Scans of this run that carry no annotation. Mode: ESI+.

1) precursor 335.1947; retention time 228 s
#mass	INTENSITY (%)
103.055	42
105.033	39
120.990	36
145.099	34
149.056	100
150.059	73
150.091	34
151.074	34
155.081	37
157.111	34
181.158	34
185.130	37
188.112	41
193.061	47
197.085	39
208.007	37
217.095	44
223.018	36
231.131	39
235.026	36
248.132	36
272.070	37
274.111	37
277.112	34
278.152	39
281.068	44
281.165	34
287.120	36
298.257	36
306.079	41
310.044	49
314.086	58
318.230	41
321.088	41
324.683	41
333.164	53

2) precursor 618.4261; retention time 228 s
#mass	INTENSITY (%)
96.086	23
103.075	100
113.059	21
116.064	26
129.085	21
133.088	29
147.101	54
175.128	27
181.102	21
191.113	21
197.049	21
198.122	21
201.072	21
201.967	21
215.037	26
227.167	23
277.168	24
297.125	27
307.181	29
322.230	22
365.136	44
375.149	24
376.197	26
381.740	21
404.225	22
417.002	26
422.244	21
423.205	23
490.289	25
523.297	22
540.313	22
556.310	24
596.606	25
597.841	21
601.380	31
601.431	24

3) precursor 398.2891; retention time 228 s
#mass	INTENSITY (%)
103.076	100
109.067	8
133.088	13
147.101	68
148.105	16
153.023	14
159.079	9
159.119	9
162.052	9
184.041	9
184.146	10
187.077	8
190.882	9
191.125	14
195.083	9
203.144	9
208.102	8
211.131	8
214.102	9
230.020	8
245.153	9
263.097	9
269.182	8
273.075	8
273.147	10
292.115	9
300.163	9
304.110	13
314.168	10
317.107	10
323.190	10
330.115	9
344.710	9
357.208	10
389.220	8
395.214	8

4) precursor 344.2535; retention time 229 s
#mass	INTENSITY (%)
105.034	46
106.037	5
111.082	7
121.109	7
133.086	6
149.097	25
152.061	6
157.084	6
163.075	100
164.079	12
167.104	7
171.097	6
173.137	7
175.113	8
181.118	6
185.103	5
186.216	7
197.013	6
209.113	10
211.167	13
216.179	7
216.966	6
217.165	6
251.201	12
269.143	7
275.199	15
286.060	6
293.215	15
299.206	6
302.040	6
305.106	6
311.222	25
312.225	6
324.042	6
326.233	18
332.689	7

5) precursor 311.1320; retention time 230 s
#mass	INTENSITY (%)
105.034	13
113.061	1
117.001	1
129.022	2
147.030	2
160.990	15
162.997	1
175.151	1
177.092	1
179.002	15
183.033	2
193.167	1
197.013	11
198.016	2
210.135	1
214.076	12
215.022	4
215.072	2
216.024	2
219.009	1
223.080	100
224.082	5
225.079	3
228.876	1
231.979	1
232.085	14
251.058	5
269.068	5
283.019	2
287.082	1
293.216	2
295.186	2
304.079	1
309.134	3
309.181	2
309.207	2

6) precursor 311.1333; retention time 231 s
#mass	INTENSITY (%)
105.034	19
108.091	3
125.096	4
160.991	20
161.990	3
172.061	3
177.094	3
179.002	16
196.052	4
197.012	10
198.017	3
214.050	3
214.074	14
214.198	3
215.022	7
217.033	3
221.118	3
222.074	3
222.125	3
223.080	100
224.084	12
224.165	4
225.076	5
232.086	19
235.086	7
251.062	10
252.064	3
252.096	3
263.068	3
269.070	8
287.079	3
291.196	4
293.218	3
295.194	3
309.166	4
309.206	4

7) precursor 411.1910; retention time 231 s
#mass	INTENSITY (%)
105.035	4
107.087	2
126.053	2
131.085	2
168.825	2
179.003	3
181.059	2
183.136	2
197.077	2
213.230	2
214.073	3
217.028	2
217.083	100
218.085	18
218.274	2
219.089	3
223.082	8
224.078	3
225.052	3
225.080	2
232.081	2
233.052	2
235.091	2
269.046	2
287.049	3
301.166	2
303.178	2
311.123	7
327.142	2
347.187	2
351.135	6
359.104	2
367.128	3
369.108	2
388.123	2
391.204	2

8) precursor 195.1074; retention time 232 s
#mass	INTENSITY (%)
104.990	2
105.034	100
105.071	3
106.039	11
123.044	14
124.048	2
133.100	2
135.116	6
137.096	3
138.057	2
156.108	4
159.081	4
160.086	3
171.011	3
175.148	6
177.049	3
177.098	6
178.093	3
193.130	2
193.159	2
195.104	2

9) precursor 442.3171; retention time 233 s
#mass	INTENSITY (%)
103.076	66
104.077	11
117.096	10
127.075	10
147.101	100
147.138	14
149.055	10
169.095	14
172.076	13
173.090	11
176.045	10
191.127	15
205.959	10
207.118	17
209.116	10
217.104	10
233.078	10
235.149	10
236.155	13
255.096	10
261.114	14
263.171	10
279.176	14
289.196	11
302.050	10
309.074	12
309.144	11
339.121	10
363.100	10
385.089	13
385.245	16
389.114	10
401.137	11
406.231	10
407.220	11
440.123	10

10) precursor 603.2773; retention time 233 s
#mass	INTENSITY (%)
105.065	3
109.098	5
129.055	3
143.086	3
162.107	3
179.005	3
203.101	3
210.118	3
217.051	5
232.124	4
238.146	3
261.108	19
281.104	4
287.859	4
288.179	3
293.146	4
295.848	3
339.209	4
362.233	3
363.210	4
365.136	100
366.136	24
367.146	10
401.241	3
418.741	3
425.958	4
443.163	3
458.943	3
468.660	3
482.658	3
484.157	3
526.892	4
549.330	3
584.718	4
600.961	3
601.200	3

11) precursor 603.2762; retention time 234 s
#mass	INTENSITY (%)
105.072	5
124.034	6
127.107	5
145.106	7
161.134	6
203.116	5
207.151	5
219.101	5
221.136	6
253.039	6
261.109	21
264.169	5
297.180	5
297.214	5
320.992	6
335.892	5
341.189	5
343.717	5
357.210	6
361.666	5
365.135	100
365.210	6
366.141	19
367.150	5
386.123	5
387.139	10
394.206	6
398.148	5
411.240	6
462.024	5
484.569	7
503.747	5
546.064	6
562.046	5
564.297	5
601.273	5

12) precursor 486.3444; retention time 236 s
#mass	INTENSITY (%)
91.053	14
101.063	16
103.076	100
104.080	17
107.085	14
123.083	18
131.069	14
133.087	29
147.049	18
147.101	63
148.102	16
151.084	14
175.031	14
177.110	32
181.083	16
185.054	14
191.130	22
204.057	14
261.123	14
281.141	15
285.143	17
289.152	14
293.176	16
297.187	20
319.149	16
331.978	15
334.097	17
346.182	16
370.105	16
379.126	17
383.249	16
411.263	14
451.270	20
469.216	17
469.316	16
475.165	14

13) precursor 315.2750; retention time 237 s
#mass	INTENSITY (%)
101.109	6
103.051	5
104.071	5
105.032	22
128.075	8
131.049	6
135.117	5
139.111	5
141.090	5
149.059	99
150.061	12
151.064	7
155.148	6
163.073	5
186.996	5
196.004	7
197.130	6
211.133	6
212.085	5
212.200	100
213.203	24
214.161	6
219.095	5
221.121	7
234.115	6
263.158	6
273.154	6
278.188	5
279.241	6
283.091	5
283.178	5
295.199	6
301.100	6
309.099	5
311.053	8
313.160	9

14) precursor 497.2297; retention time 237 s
#mass	INTENSITY (%)
91.051	7
107.070	14
111.043	31
129.053	7
131.055	8
132.041	11
147.047	9
155.068	30
156.075	8
159.066	8
173.081	19
175.051	18
191.072	7
193.093	8
194.077	8
205.132	8
217.106	72
218.110	20
219.074	60
220.082	16
221.081	8
233.109	9
239.118	8
242.139	8
261.111	100
262.109	10
281.113	73
282.110	17
323.170	19
361.231	8
391.147	23
420.273	8
435.176	16
453.188	11
454.181	9
495.286	10

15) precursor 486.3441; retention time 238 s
#mass	INTENSITY (%)
103.075	100
111.070	24
120.084	24
130.103	29
146.033	23
147.101	78
148.109	53
161.117	23
175.133	23
191.123	73
192.109	28
204.043	33
205.124	22
225.053	24
237.051	24
243.170	31
246.145	28
247.121	24
249.107	22
251.119	27
251.165	26
261.053	23
261.114	68
268.149	27
271.094	27
281.138	22
299.977	23
305.147	27
325.206	23
385.198	23
385.678	28
415.152	23
433.265	24
467.243	41
475.225	23
484.303	23

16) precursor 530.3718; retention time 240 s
#mass	INTENSITY (%)
103.074	100
121.067	22
123.080	18
130.072	19
139.014	19
147.101	52
149.091	20
158.109	17
161.098	17
164.131	17
177.115	21
181.152	20
204.979	20
219.186	21
227.053	18
234.088	22
235.154	24
239.159	17
243.148	22
249.157	22
261.111	53
281.108	18
283.148	19
285.106	19
290.032	20
290.161	18
317.181	18
323.072	20
328.135	18
366.153	22
366.987	23
384.266	19
444.319	19
473.294	25
486.128	20
495.329	20

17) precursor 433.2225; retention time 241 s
#mass	INTENSITY (%)
111.044	32
113.059	15
127.075	15
137.060	8
155.070	100
156.073	10
173.081	19
217.107	35
261.132	8
345.153	8
389.180	60
390.183	11

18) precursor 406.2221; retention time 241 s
#mass	INTENSITY (%)
105.069	8
111.044	15
143.114	8
147.100	10
149.098	9
151.040	9
155.070	31
160.988	8
165.093	8
167.066	6
170.087	9
191.107	8
191.143	8
192.140	8
195.117	8
202.085	7
203.955	9
217.105	21
218.101	7
227.147	8
236.078	39
237.116	8
241.131	9
247.058	9
248.125	7
269.137	7
269.172	9
276.047	10
285.193	9
368.111	8
371.216	7
387.228	9
389.178	100
390.187	11
391.189	5
399.192	9

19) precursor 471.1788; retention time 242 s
#mass	INTENSITY (%)
95.050	20
98.096	18
105.029	18
122.045	20
125.090	18
129.053	17
130.058	21
137.059	19
153.063	16
155.994	18
173.032	20
178.994	19
192.106	20
209.116	17
233.076	16
236.077	17
237.082	17
238.901	17
247.158	20
252.088	20
254.115	18
261.072	16
261.111	100
262.117	16
283.252	16
288.038	16
303.174	18
321.110	16
347.139	34
376.083	17
417.225	19
432.280	19
457.326	16
468.262	31
469.239	16
469.310	19

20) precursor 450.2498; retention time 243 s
#mass	INTENSITY (%)
111.045	7
113.060	1
127.076	3
137.062	1
155.071	15
156.073	1
173.081	1
217.106	2
236.080	11
389.180	4
433.207	100
434.210	20
435.213	5

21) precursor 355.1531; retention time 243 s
#mass	INTENSITY (%)
97.065	2
115.078	3
116.092	3
143.007	2
145.017	5
150.062	3
155.070	7
160.071	2
163.023	3
164.073	2
181.058	8
185.011	6
188.014	2
189.046	3
192.091	4
195.114	2
214.088	4
215.020	2
215.093	2
229.074	3
235.093	2
236.080	100
236.274	2
237.086	3
238.074	3
251.083	2
258.101	7
261.075	3
261.132	5
271.169	2
273.061	7
274.065	3
289.087	2
291.075	3
337.165	2
353.229	3

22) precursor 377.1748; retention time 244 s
#mass	INTENSITY (%)
105.032	4
124.045	3
137.129	2
149.060	3
158.057	2
160.993	6
163.066	3
179.003	4
195.122	3
197.012	5
197.087	3
200.058	2
207.085	2
207.137	2
211.055	2
215.023	3
216.019	2
218.089	2
236.106	2
237.036	2
253.023	2
257.109	2
258.101	100
258.179	2
259.104	8
259.170	2
259.209	2
277.074	7
283.185	2
295.085	13
296.083	2
307.143	2
313.096	3
319.048	2
322.165	3
375.209	3

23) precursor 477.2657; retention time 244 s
#mass	INTENSITY (%)
105.033	43
117.090	22
123.042	6
128.070	3
148.100	3
151.108	3
153.067	3
161.096	3
163.075	100
164.077	16
166.083	3
167.077	4
197.117	5
215.122	6
216.042	4
239.069	3
239.128	68
240.091	4
240.132	11
241.100	4
245.145	7
254.141	4
258.098	5
261.109	13
262.109	4
271.153	4
282.172	4
296.084	4
297.108	3
303.102	3
360.155	4
368.192	3
426.262	4
443.326	3
457.233	5
459.264	7

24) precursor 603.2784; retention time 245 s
#mass	INTENSITY (%)
105.069	4
118.071	4
157.089	4
166.091	4
193.130	5
207.071	5
210.072	4
243.090	4
255.134	4
261.111	37
262.109	6
283.075	6
309.221	4
314.192	4
314.943	5
330.704	4
336.176	4
336.865	5
354.693	4
358.139	4
363.177	4
365.134	100
366.138	21
366.203	4
367.139	8
376.147	4
385.229	4
387.199	4
411.280	5
419.152	4
419.201	4
441.022	5
467.223	4
504.975	5
509.273	4
509.322	4

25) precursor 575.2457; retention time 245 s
#mass	INTENSITY (%)
114.076	6
119.086	6
123.079	7
149.013	7
190.136	6
209.150	6
243.093	7
261.109	75
262.116	6
275.123	7
286.178	8
295.229	7
316.922	6
319.192	6
323.155	6
334.083	7
335.183	6
336.223	7
337.103	100
338.110	9
339.102	6
340.069	9
342.173	10
345.223	7
353.133	7
359.880	6
365.134	31
366.135	11
389.251	6
390.284	6
394.202	6
397.161	6
420.252	7
421.247	6
527.202	6
566.822	8

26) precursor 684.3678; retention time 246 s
#mass	INTENSITY (%)
101.059	6
111.044	35
112.046	10
113.058	6
155.070	87
156.074	7
173.080	65
174.084	8
199.104	5
217.107	47
218.112	6
235.115	14
261.135	19
269.108	10
323.170	16
345.149	11
353.131	10
353.228	38
354.233	9
389.179	22
433.205	100
434.210	37
451.216	18
452.224	7
477.231	16
478.238	8
539.268	15
540.271	7
561.257	10
562.265	9
605.282	7
649.308	81
650.314	18
651.317	6
667.315	30
668.320	12

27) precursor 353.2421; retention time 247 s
#mass	INTENSITY (%)
100.991	11
113.099	11
116.104	13
123.086	12
139.007	12
152.019	12
155.068	12
163.031	12
165.091	12
167.107	14
173.137	11
177.047	11
181.063	14
183.082	12
188.128	14
194.107	13
195.144	13
217.109	14
223.092	12
235.047	13
235.140	11
237.814	13
245.086	13
246.119	14
261.224	11
267.103	13
277.105	14
288.085	13
289.110	100
304.332	14
322.117	50
323.133	13
333.200	14
334.221	13
336.223	21
351.211	66

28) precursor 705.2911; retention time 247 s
#mass	INTENSITY (%)
92.065	15
96.053	14
105.076	14
109.063	15
122.073	15
123.080	24
133.100	21
163.078	25
181.102	15
181.131	15
213.082	15
214.021	16
229.035	14
235.041	14
251.080	100
273.065	21
281.148	20
284.841	17
309.246	16
313.108	15
317.094	20
339.196	16
363.188	17
365.141	75
373.222	15
375.681	14
378.975	15
409.222	14
433.758	14
481.475	15
528.632	16
533.824	16
552.270	16
596.844	15
611.300	16
688.098	15

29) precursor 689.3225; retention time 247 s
#mass	INTENSITY (%)
95.052	55
107.050	79
121.065	91
122.040	55
125.058	100
142.077	77
150.100	60
192.090	57
210.132	60
213.149	64
219.118	60
224.150	57
225.152	66
267.120	91
310.089	60
337.089	74
338.224	60
348.209	60
359.193	60
360.204	60
361.186	79
373.189	83
379.173	57
390.909	62
434.760	60
443.192	72
454.770	70
509.242	62
512.248	64
556.812	64
567.336	57
574.698	64
601.223	72
611.319	57
633.383	81
675.366	57

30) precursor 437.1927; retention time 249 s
#mass	INTENSITY (%)
109.023	26
125.090	26
127.077	28
131.001	24
139.022	26
149.094	33
163.106	27
183.095	24
199.111	24
217.030	27
223.093	15
227.128	24
235.114	24
246.094	29
257.091	27
257.186	23
266.056	23
269.133	29
273.203	28
319.181	27
328.095	22
334.174	23
347.213	26
350.213	26
377.153	72
379.150	27
385.213	22
404.242	22
417.225	23
434.255	26
435.230	58
435.273	100

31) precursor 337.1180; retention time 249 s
#mass	INTENSITY (%)
103.049	28
117.062	29
131.080	29
145.114	35
149.058	100
179.005	26
186.140	35
199.979	31
209.055	26
222.076	61
229.125	26
251.135	26
251.160	26
267.047	26
272.156	26
273.072	26
275.138	39
275.169	29
293.180	26
301.171	22
303.195	26
306.138	39
309.060	26
332.228	32
335.130	32
335.180	47
335.222	54

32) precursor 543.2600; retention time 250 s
#mass	INTENSITY (%)
112.080	44
125.097	48
127.006	48
135.076	44
143.107	56
158.963	50
170.027	48
173.098	44
176.085	44
177.171	48
183.106	48
204.043	56
219.133	50
231.053	46
236.125	56
246.153	46
281.188	46
297.207	52
343.046	50
365.237	50
373.072	54
408.197	50
427.136	52
469.146	48
480.472	48
491.363	46
493.265	67
498.493	52
507.287	46
507.323	50
518.998	46
524.256	50
527.266	69
540.298	46
540.346	73
541.270	100

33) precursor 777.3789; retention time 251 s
#mass	INTENSITY (%)
105.067	100
119.052	71
155.066	95
181.100	95
199.111	76
211.148	74
231.074	79
331.703	76
357.144	100
372.143	71
385.138	74
445.942	79
453.007	84
473.679	76
474.688	79
482.286	79
483.295	82
491.279	74
495.975	71
536.478	79
545.812	71
558.845	79
576.678	71
586.012	89
594.069	74
644.353	82
650.054	76
657.426	76
679.335	71
682.526	71
687.772	82
689.299	74
700.696	82
714.762	87
717.651	79
760.437	89

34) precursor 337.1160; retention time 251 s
#mass	INTENSITY (%)
99.044	27
99.080	27
105.037	28
105.071	36
106.034	29
106.064	29
117.075	26
123.042	26
128.054	32
135.117	26
145.100	28
159.114	32
165.093	28
173.137	28
177.094	29
189.062	33
190.135	29
196.084	31
199.002	28
202.988	28
218.077	35
222.089	26
230.074	36
235.136	31
236.015	35
247.061	32
248.128	31
248.925	36
253.007	27
262.107	31
277.174	27
281.188	27
291.208	31
318.183	31
335.190	27
335.220	100

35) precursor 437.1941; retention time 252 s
#mass	INTENSITY (%)
99.046	6
129.072	6
131.082	6
133.958	6
136.062	6
142.079	6
149.108	7
163.073	8
173.153	6
181.053	6
209.131	6
217.010	7
218.160	6
219.171	6
225.083	7
226.082	6
227.128	7
229.068	6
235.133	27
261.119	7
266.124	6
294.129	6
296.142	6
297.165	6
317.135	16
318.136	8
320.038	6
325.123	8
369.131	7
375.827	6
377.156	100
378.160	39
379.166	8
395.175	7
419.234	6
435.265	32

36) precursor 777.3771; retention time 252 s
#mass	INTENSITY (%)
99.080	39
105.072	61
117.069	62
125.061	36
129.070	42
185.108	39
199.117	41
219.142	100
224.138	38
228.142	42
235.151	57
278.003	41
294.079	42
303.171	38
322.037	38
331.193	49
361.178	39
408.209	42
425.232	39
437.186	54
437.775	38
455.971	41
485.041	45
502.992	51
513.306	38
521.306	38
555.780	39
601.356	39
637.362	42
650.306	39
674.585	41
707.238	46
746.725	54
755.452	39
755.996	41
760.437	39

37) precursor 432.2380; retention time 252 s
#mass	INTENSITY (%)
105.074	8
106.056	6
117.071	11
118.075	6
119.085	5
121.060	5
127.075	5
129.070	5
142.080	10
155.064	7
160.061	6
175.110	8
201.114	5
215.142	6
217.107	5
219.095	5
229.138	6
235.132	100
236.135	19
237.134	5
245.140	11
249.085	5
255.086	7
276.123	5
285.129	5
295.153	64
296.157	18
300.142	6
302.119	6
326.153	5
355.173	12
377.282	7
387.191	6
395.247	6
397.212	5
430.278	13

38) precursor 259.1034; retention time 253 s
#mass	INTENSITY (%)
105.033	100
117.088	52
123.115	71
124.944	45
133.018	48
135.067	52
137.057	45
143.116	62
145.071	50
157.091	50
163.045	48
164.081	50
185.021	57
191.061	48
193.155	60
196.073	45
201.165	55
203.098	52
205.087	52
207.136	83
213.094	52
217.200	45
236.097	60
245.072	83
246.084	93
248.053	48

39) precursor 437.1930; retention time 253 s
#mass	INTENSITY (%)
106.073	14
119.091	20
123.073	12
129.070	12
136.076	12
137.059	12
147.080	11
148.083	11
159.111	12
175.102	15
191.041	11
197.082	12
203.101	11
209.044	13
227.062	14
228.132	19
229.135	20
235.128	17
238.096	13
245.139	31
246.144	42
247.147	23
249.191	12
257.142	12
261.001	12
261.139	12
283.138	12
313.055	12
317.132	16
318.138	12
377.157	100
398.223	16
416.236	33
418.241	17
435.230	14
435.270	24

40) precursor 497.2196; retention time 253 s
#mass	INTENSITY (%)
105.071	5
109.061	4
111.070	5
125.097	5
126.098	5
137.059	6
156.080	5
177.060	5
180.089	5
189.109	5
195.094	5
211.041	5
217.115	5
223.166	5
227.050	5
255.041	4
259.093	56
260.096	6
261.111	100
262.115	8
279.104	5
279.164	6
300.094	5
337.101	5
362.282	5
374.252	5
379.294	4
395.186	5
437.174	5
442.280	6
478.195	5
480.676	5
488.894	5
494.212	7
494.275	5
495.309	5

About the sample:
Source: Homo sapiens
Acquired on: maXis
Preparation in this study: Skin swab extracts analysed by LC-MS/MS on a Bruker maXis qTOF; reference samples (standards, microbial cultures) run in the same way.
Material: skin swab
Dataset: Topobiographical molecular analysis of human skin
